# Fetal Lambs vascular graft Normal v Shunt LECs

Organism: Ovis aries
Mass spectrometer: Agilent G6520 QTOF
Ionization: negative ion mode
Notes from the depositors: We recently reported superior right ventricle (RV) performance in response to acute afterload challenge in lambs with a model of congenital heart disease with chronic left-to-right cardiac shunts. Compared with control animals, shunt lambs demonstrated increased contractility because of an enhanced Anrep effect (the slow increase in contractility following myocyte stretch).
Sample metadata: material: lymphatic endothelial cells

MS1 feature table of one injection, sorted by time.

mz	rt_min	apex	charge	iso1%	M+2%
394.842	9.77	9.8e2	-	-	-
420.856	9.77	9.4e2	-	-	-
882.997	9.77	9.2e2	1	34	-
325.182	9.80	1.1e3	-	-	-
165.000	9.80	9.8e2	-	-	-
291.202	9.82	1.1e3	-	-	-
280.994	9.83	1.0e3	-	-	-
295.228	9.87	8.3e2	-	-	-
400.800	9.88	9.3e2	-	-	-
958.968	9.88	8.9e2	-	-	-
199.171	9.90	1.2e3	-	-	-
908.052	9.92	1.4e3	-	-	-
396.836	9.92	1.2e3	-	-	-
138.019	9.92	1.0e3	-	-	-
174.955	9.92	9.9e2	-	-	-
414.817	9.93	1.0e3	-	-	-
202.993	9.95	1.5e3	-	-	-
178.864	9.95	1.0e3	-	-	-
422.843	9.97	1.3e3	-	-	-
243.969	9.97	1.1e3	-	-	-
420.852	9.97	8.6e2	-	-	-
162.980	9.97	8.5e2	-	-	-
424.838	9.98	1.3e3	1	33	-
180.986	9.98	1.0e3	-	-	-
445.191	10.00	9.1e2	-	-	-
325.183	10.02	1.2e3	-	-	-
182.857	10.02	8.1e2	-	-	-
199.169	10.03	1.5e3	-	-	-
138.941	10.03	1.0e3	-	-	-
247.058	10.05	1.2e3	-	-	-
241.214	10.07	9.2e2	-	-	-
402.793	10.07	8.9e2	-	-	-
233.042	10.08	1.4e3	-	-	-
410.836	10.08	1.2e3	-	-	-
262.930	10.08	1.2e3	-	-	-
311.169	10.08	1.1e3	-	-	-
429.243	10.08	8.4e2	-	-	-
236.004	10.08	8.0e2	-	-	-
394.841	10.10	1.3e3	-	-	-
230.983	10.10	1.1e3	-	-	-
997.008	10.10	9.9e2	-	-	-
207.136	10.10	9.2e2	-	-	-
168.835	10.10	8.3e2	-	-	-
252.903	10.12	1.4e3	-	-	-
194.937	10.12	1.3e3	-	-	-
426.836	10.12	1.1e3	-	-	-
129.091	10.12	1.1e3	-	-	-
295.226	10.12	8.5e2	-	-	-
400.794	10.13	9.3e2	-	-	-
201.109	10.13	8.0e2	-	-	-
115.076	10.15	1.2e3	-	-	-
396.840	10.15	1.2e3	-	-	-
305.219	10.15	9.6e2	-	-	-
243.970	10.15	9.5e2	-	-	-
241.218	10.15	9.5e2	-	-	-
263.998	10.15	8.2e2	-	-	-
176.991	10.17	1.5e3	-	-	-
194.987	10.17	9.3e2	-	-	-
180.992	10.18	9.7e2	-	-	-
984.990	10.18	8.9e2	-	-	-
352.856	10.20	8.2e2	-	-	-
130.993	10.23	1.2e3	-	-	-
968.998	10.23	1.1e3	-	-	-
173.959	10.23	9.4e2	-	-	-
232.926	10.25	1.4e3	-	-	-
426.833	10.25	8.3e2	-	-	-
284.266	10.27	1.5e3	-	-	-
138.869	10.28	1.2e3	-	-	-
230.985	10.28	1.0e3	-	-	-
410.831	10.30	1.5e3	-	-	-
128.035	10.30	1.0e3	-	-	-
235.179	10.32	8.4e2	-	-	-
269.245	10.32	8.0e2	-	-	-
155.950	10.38	9.3e2	-	-	-
119.029	10.40	9.7e2	-	-	-
115.080	10.45	8.8e2	-	-	-
176.045	10.50	1.6e3	-	-	-
396.218	10.50	8.6e2	-	-	-
956.974	10.52	1.5e3	-	-	-
284.269	10.52	9.3e2	-	-	-
978.978	10.52	8.1e2	-	-	-
136.936	10.53	1.6e3	-	-	-
138.869	10.53	1.1e3	-	-	-
204.910	10.53	8.0e2	-	-	-
254.899	10.55	1.5e3	-	-	-
232.924	10.55	1.5e3	-	-	-
135.971	10.55	1.4e3	-	-	-
908.050	10.55	1.1e3	-	-	-
394.843	10.55	8.9e2	-	-	-
182.963	10.57	1.2e3	-	-	-
230.985	10.57	9.2e2	-	-	-
412.822	10.57	9.0e2	-	-	-
285.101	10.57	8.3e2	-	-	-
164.999	10.57	8.2e2	-	-	-
199.169	10.58	1.3e3	-	-	-
247.053	10.58	9.7e2	-	-	-
325.183	10.58	8.7e2	-	-	-
420.850	10.58	8.7e2	-	-	-
187.007	10.58	8.5e2	-	-	-
264.930	10.58	8.2e2	-	-	-
